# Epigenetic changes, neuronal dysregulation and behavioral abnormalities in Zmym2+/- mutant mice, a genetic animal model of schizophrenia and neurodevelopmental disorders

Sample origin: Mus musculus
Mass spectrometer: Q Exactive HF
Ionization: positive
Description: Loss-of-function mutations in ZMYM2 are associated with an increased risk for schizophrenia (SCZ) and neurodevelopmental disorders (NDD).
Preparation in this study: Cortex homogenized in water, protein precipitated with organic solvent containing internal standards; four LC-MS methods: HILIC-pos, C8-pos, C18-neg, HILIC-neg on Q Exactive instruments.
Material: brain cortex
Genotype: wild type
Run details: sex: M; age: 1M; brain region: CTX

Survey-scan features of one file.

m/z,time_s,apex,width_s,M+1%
90.091,413,5.6e5,10,-
678.506,414,4.5e5,3,34
129.135,414,4.0e5,4,-
770.060,414,3.5e5,4,-
754.535,414,3.4e5,5,-
74.097,414,3.4e5,3,-
198.186,414,1.3e6,1,-
118.065,414,2.7e5,30,-
120.081,414,2.4e6,2,-
116.107,414,1.4e6,1,-
196.170,414,7.7e5,6,-
97.076,415,2.8e5,4,-
182.081,415,1.2e6,1,-
216.086,415,3.7e5,25,-
146.165,415,6.8e5,2,-
769.559,415,4.3e5,5,59
123.056,416,3.4e5,13,-
144.982,416,5.6e5,4,-
116.107,416,1.7e6,2,-
87.055,416,2.9e5,3,-
372.311,417,1.9e6,4,23
198.186,417,1.5e6,4,-
81.618,417,3.2e5,3,-
165.055,417,9.0e5,2,9
136.076,417,5.7e5,4,11
196.170,417,8.7e5,4,-
90.091,417,5.5e5,1,-
83.060,417,4.0e5,8,-
97.076,417,2.9e5,6,-
226.045,417,2.8e5,4,15
116.107,418,1.9e6,6,7
100.076,418,1.8e6,7,-
146.165,418,1.2e6,2,-
165.114,418,3.7e5,15,-
288.290,418,8.7e5,22,20
406.132,418,3.6e5,4,17
87.055,418,3.3e5,2,7
114.067,419,2.0e6,5,-
198.186,419,1.4e6,4,-
90.091,419,4.3e5,2,-
126.022,419,4.2e5,7,-
148.061,419,3.1e5,1,-
144.982,419,6.1e5,8,-
136.048,419,3.1e5,13,-
118.087,419,2.9e5,16,-
146.165,420,1.3e6,3,-
148.061,420,6.3e5,1,-
365.277,420,4.2e5,4,-
87.055,420,3.9e5,6,-
186.124,421,4.0e5,7,-
316.321,421,2.9e5,22,-
100.076,421,1.7e6,1,-
343.295,421,3.0e5,4,23
74.097,421,2.7e6,2,-
327.080,422,6.0e5,6,-
146.981,422,2.8e5,8,6
138.128,422,3.5e5,2,-
146.165,422,1.3e6,2,8
158.154,422,1.1e6,1,11
148.061,422,8.7e5,5,-
230.140,422,3.7e5,18,-
74.096,423,3.0e6,2,-
305.098,423,2.3e6,6,13
158.154,423,1.1e6,3,11
196.170,423,8.7e5,2,-
349.062,423,2.8e5,6,-
198.186,424,1.4e6,2,-
146.165,424,1.3e6,3,-
132.102,424,1.2e6,1,-
166.087,424,2.7e5,6,-
83.060,424,3.2e5,6,-
189.087,424,3.2e5,2,-
86.097,425,1.1e6,1,-
86.096,425,1.5e6,2,9
198.186,425,1.4e6,2,-
144.982,425,4.7e5,2,-
114.067,426,1.6e6,2,-
87.055,426,4.1e5,4,4
189.087,426,5.7e5,4,9
211.069,426,2.9e5,4,-
144.982,427,4.7e5,3,-
198.186,427,1.4e6,2,15
196.170,427,9.2e5,3,-
130.087,427,3.9e5,1,-
102.128,427,3.5e5,3,-
123.056,427,2.9e5,4,-
90.091,427,1.3e6,5,5
114.067,428,1.5e6,2,-
100.076,428,1.7e6,4,-
198.186,428,1.4e6,1,15
176.066,428,6.2e5,4,-
150.058,428,4.5e5,1,-
785.653,428,4.4e5,5,45
146.165,429,1.2e6,2,-
130.087,429,7.3e5,2,-
102.128,429,4.5e5,2,-
198.186,429,1.4e6,1,-
144.982,430,4.1e5,4,-
123.056,430,2.9e5,4,-
83.060,430,2.6e5,5,-
146.165,430,1.2e6,2,-
87.055,430,4.0e5,5,-
116.107,430,3.8e5,3,-
133.032,431,1.2e6,2,-
198.186,431,1.4e6,1,-
104.053,431,5.0e5,5,4
186.124,431,4.6e5,12,-
194.023,431,4.3e5,3,5
733.623,431,2.9e5,2,47
759.637,431,6.9e5,6,47
196.170,432,8.2e5,5,-
102.128,432,6.6e5,3,-
757.621,432,5.4e5,6,47
100.076,432,1.7e6,4,-
102.128,433,6.1e5,1,-
186.124,433,4.0e5,7,-
86.096,434,2.4e6,1,-
130.087,434,7.7e5,2,-
81.288,434,9.9e5,1,-
198.186,434,1.3e6,3,-
367.150,434,2.9e5,3,24
130.087,435,1.0e6,2,7
754.089,435,4.0e5,5,-
101.071,435,1.3e6,10,-
81.400,435,7.1e5,3,-
102.128,435,6.7e5,2,-
81.288,435,1.6e6,4,-
184.074,435,1.5e6,2,7
81.289,435,8.4e5,4,-
81.064,435,6.1e5,5,-
755.594,435,5.2e5,5,-
182.899,435,4.3e5,4,11
769.562,435,3.1e5,6,61
182.902,435,3.0e5,4,14
81.399,436,7.2e5,3,-
81.065,436,3.7e5,5,-
123.056,436,2.8e5,9,11
81.176,436,2.6e5,3,-
184.074,436,1.6e6,3,-
752.576,436,1.0e6,5,-
196.170,436,7.5e5,2,-
146.165,436,4.9e5,2,-
124.087,437,2.4e6,1,-
751.572,437,1.9e6,5,-
198.186,437,1.4e6,1,-
146.165,437,6.2e5,1,-
198.186,438,1.4e6,3,-
717.591,438,3.2e5,4,-
86.096,438,1.1e6,2,-
75.100,439,4.5e5,2,-
81.289,439,3.3e5,2,-
114.092,439,3.4e5,3,-
143.154,439,2.8e5,7,-
124.087,439,2.7e6,3,-
114.067,440,1.2e6,4,-
725.557,440,5.9e5,5,42
165.114,440,3.3e5,2,-
295.167,440,2.8e5,30,-
146.165,440,1.1e6,3,-
196.170,440,8.4e5,3,-
143.154,440,3.0e5,1,-
186.124,440,4.8e5,5,-
104.107,440,2.7e5,3,-
124.087,441,2.7e6,2,-
114.067,441,1.2e6,2,-
90.091,441,2.8e5,4,-
123.056,441,2.6e5,1,-
116.107,442,3.4e5,2,-
161.092,442,3.3e5,4,-
132.102,442,1.7e6,2,-
143.155,442,3.3e5,3,-
258.109,442,3.5e5,4,-
100.112,442,2.7e5,6,-
114.067,443,1.2e6,4,-
124.087,443,2.8e6,4,-
226.952,443,8.0e5,2,-
100.076,443,1.6e6,3,-
132.102,443,1.0e6,3,-
158.964,443,2.6e5,1,-
198.186,444,1.4e6,6,-
100.076,444,1.6e6,3,-
116.107,444,6.4e5,4,7
124.087,444,2.4e6,3,-
146.093,445,3.1e6,2,-
232.116,445,3.1e5,4,8
102.128,446,1.4e6,9,-
132.102,446,3.6e5,1,-
362.926,447,3.0e6,4,6
430.914,447,2.3e6,4,7
294.939,447,2.2e6,4,5
498.902,447,1.2e6,4,8
566.889,447,7.0e5,4,-
634.876,447,4.3e5,5,12
702.864,447,3.3e5,4,14
228.956,447,3.1e5,4,-
770.851,447,2.7e5,4,14
756.551,447,3.7e5,5,48
146.093,447,1.6e6,2,-
146.165,447,8.8e5,4,-
227.955,448,8.5e5,4,-
102.128,448,1.7e6,2,-
100.076,448,1.5e6,3,-
214.970,448,4.8e5,5,-
198.186,449,1.2e6,2,-
116.107,449,3.7e5,5,-
196.170,449,7.7e5,2,-
143.155,449,3.6e5,3,-
123.056,449,2.7e5,3,-
124.087,450,2.3e6,1,-
143.155,450,3.6e5,2,-
124.087,451,2.3e6,1,-
102.128,451,2.0e6,1,-
132.102,451,3.5e5,6,-
100.076,451,1.7e6,3,-
170.129,451,6.6e5,13,8
124.087,452,2.3e6,2,-
101.071,452,6.9e5,7,-
126.137,452,8.5e5,1,-
100.112,452,3.0e5,9,-
102.128,452,2.2e6,2,-
198.186,452,1.4e6,4,-
298.025,452,6.4e5,3,7
104.107,452,6.2e5,8,-
143.155,452,3.7e5,3,-
144.982,452,3.3e5,10,-
80.131,453,1.3e6,1,-
127.140,453,4.1e5,1,-
306.075,453,3.2e5,5,-
80.131,453,2.6e6,1,-
72.081,453,1.9e6,2,-
119.090,453,5.4e5,2,3
102.128,454,2.5e6,2,-
72.081,454,2.1e6,1,5
100.076,454,1.8e6,4,-
114.067,454,1.3e6,4,-
162.050,454,1.1e6,3,6
130.087,454,3.3e5,2,-
170.101,455,1.2e6,3,5
196.170,455,8.5e5,3,-
125.131,455,4.6e5,4,-
123.056,455,3.2e5,3,-
72.081,455,2.0e6,1,-
148.097,455,4.9e5,4,-
83.060,455,2.7e5,3,8
143.154,456,3.3e5,2,-
229.155,456,4.8e5,4,16
90.977,456,4.1e5,1,-
102.128,456,3.0e6,3,8
100.112,456,2.9e5,2,-
162.076,457,5.6e5,1,-
171.186,457,2.9e5,5,-
83.060,457,2.8e5,3,-
123.056,457,2.7e5,1,-
196.170,457,8.6e5,2,-
130.087,457,5.4e5,3,7
143.154,457,3.5e5,2,11
148.097,458,5.6e5,3,8
144.982,458,3.8e5,1,-
118.087,458,3.2e6,1,-
104.107,458,5.8e5,5,6
170.129,458,5.5e5,5,-
123.056,458,3.1e5,2,-
124.087,458,2.1e6,1,-
198.186,458,1.4e6,1,-
114.067,458,1.3e6,2,-
165.114,458,5.5e5,17,-
225.135,458,3.2e5,14,-
162.076,459,1.0e6,3,8
132.102,459,5.4e5,7,-
102.128,459,2.8e6,3,-
198.186,459,1.5e6,17,-
101.071,459,6.3e5,5,-
100.112,459,3.0e5,2,-
124.087,460,2.2e6,2,-
100.076,460,1.9e6,2,-
114.067,460,1.4e6,1,-
196.170,460,9.1e5,18,-
132.102,460,7.7e5,3,-
165.114,460,5.0e5,5,11
171.186,460,3.3e5,10,-
102.128,460,2.5e6,2,-
371.036,460,3.2e5,5,13
349.054,460,1.5e6,5,-
137.046,460,6.4e5,6,7
143.154,460,3.5e5,4,-
300.107,460,3.1e5,3,-
568.340,461,2.2e6,5,31
114.067,461,2.0e6,3,5
590.322,461,7.1e5,4,32
566.322,461,6.8e5,2,32
102.128,462,2.3e6,3,-
114.067,462,1.7e6,2,-
130.050,462,1.5e6,1,-
84.045,462,8.2e5,1,-
106.086,462,2.2e6,3,6
606.297,463,9.2e5,3,34
550.388,463,4.7e5,3,31
798.541,463,8.6e5,4,56
164.009,463,7.2e5,2,-
261.928,463,1.5e6,1,-
772.525,463,6.8e5,3,61
387.010,463,3.6e5,2,-
84.045,463,2.7e6,1,-
207.999,463,1.4e6,3,6
124.923,463,1.3e6,1,-
88.048,464,1.4e6,2,-
120.066,464,1.7e6,3,5
208.884,464,1.7e6,1,-
212.852,464,1.2e6,1,-
644.273,464,5.2e5,3,41
666.258,464,4.4e5,2,25
102.055,464,2.6e6,4,-
245.954,464,9.7e5,4,-
347.905,464,7.5e5,3,9
588.343,464,4.1e5,3,35
84.045,464,3.3e6,3,5
174.896,464,2.0e6,2,-
263.944,464,9.9e5,3,-
371.025,465,3.3e5,3,-
105.074,465,2.3e6,2,-
408.981,465,3.0e6,3,11
446.937,465,2.9e6,3,12
484.894,465,1.9e6,3,11
568.855,465,1.1e6,3,-
329.916,465,6.3e5,5,12
669.903,465,4.2e5,3,-
631.946,465,3.8e5,2,-
707.858,465,3.1e5,3,22
435.817,465,2.6e5,5,-
429.851,465,3.4e6,4,11
195.978,465,2.9e6,3,6
102.128,465,1.3e6,2,-
359.905,465,6.6e5,4,-
397.861,465,6.5e5,5,-
652.816,465,6.3e5,3,-
570.853,465,4.6e5,3,18
736.778,465,4.4e5,2,11
279.939,465,3.8e5,5,-
654.814,465,3.1e5,3,-
207.889,466,4.6e5,2,-
597.774,466,1.7e6,4,11
126.921,466,3.3e5,6,-
513.813,466,2.3e6,4,-
252.046,466,1.1e6,7,-
515.811,466,1.0e6,4,11
646.289,466,9.2e5,5,-
681.735,466,8.4e5,3,13
767.694,466,2.8e5,4,-
149.064,467,1.8e6,1,-
376.807,467,1.0e6,5,7
628.691,467,5.7e5,4,-
765.696,467,4.5e5,3,-
712.652,467,3.6e5,4,-
544.730,467,1.5e6,5,7
294.844,467,9.6e5,6,-
210.882,467,3.5e5,6,-
526.758,467,2.8e5,5,-
120.066,467,9.1e5,4,-
542.732,468,3.0e6,5,8
374.809,468,2.6e6,6,-
274.873,468,1.2e6,9,-
296.813,468,1.0e6,7,-
626.693,468,9.7e5,5,-
710.654,468,5.3e5,4,-
464.736,468,3.5e5,5,-
462.766,468,3.3e5,4,-
351.882,468,3.0e5,4,-
298.811,468,2.9e5,6,-
647.292,468,2.8e5,5,-
214.850,468,9.8e5,8,-
433.846,468,5.3e5,4,-
601.770,468,3.6e5,5,-
358.835,468,3.2e5,8,-
548.698,468,3.1e5,5,-
404.927,468,3.1e5,4,-
265.923,468,1.0e6,4,-
517.808,468,4.2e5,4,-
382.773,468,2.8e5,6,-
349.885,468,1.1e6,4,7
380.775,468,8.6e5,6,-
442.796,468,2.8e5,7,-
102.128,469,1.3e6,2,-
190.912,469,5.1e5,11,-
106.050,469,2.5e6,4,-
174.896,469,3.5e6,5,-
86.060,469,2.6e6,1,-
102.128,469,1.5e6,2,-
124.087,469,1.4e6,1,-
87.044,470,2.2e6,5,-
130.050,470,2.1e6,5,-
560.311,470,3.5e6,5,30
106.050,470,2.4e6,3,5
176.894,470,6.2e5,9,-
644.273,470,4.0e5,4,31
86.060,471,2.4e6,1,-
124.087,471,1.6e6,2,-
215.139,471,3.1e5,3,10
320.075,472,1.8e6,4,11
282.120,472,1.2e6,4,12
118.087,472,7.8e5,2,-
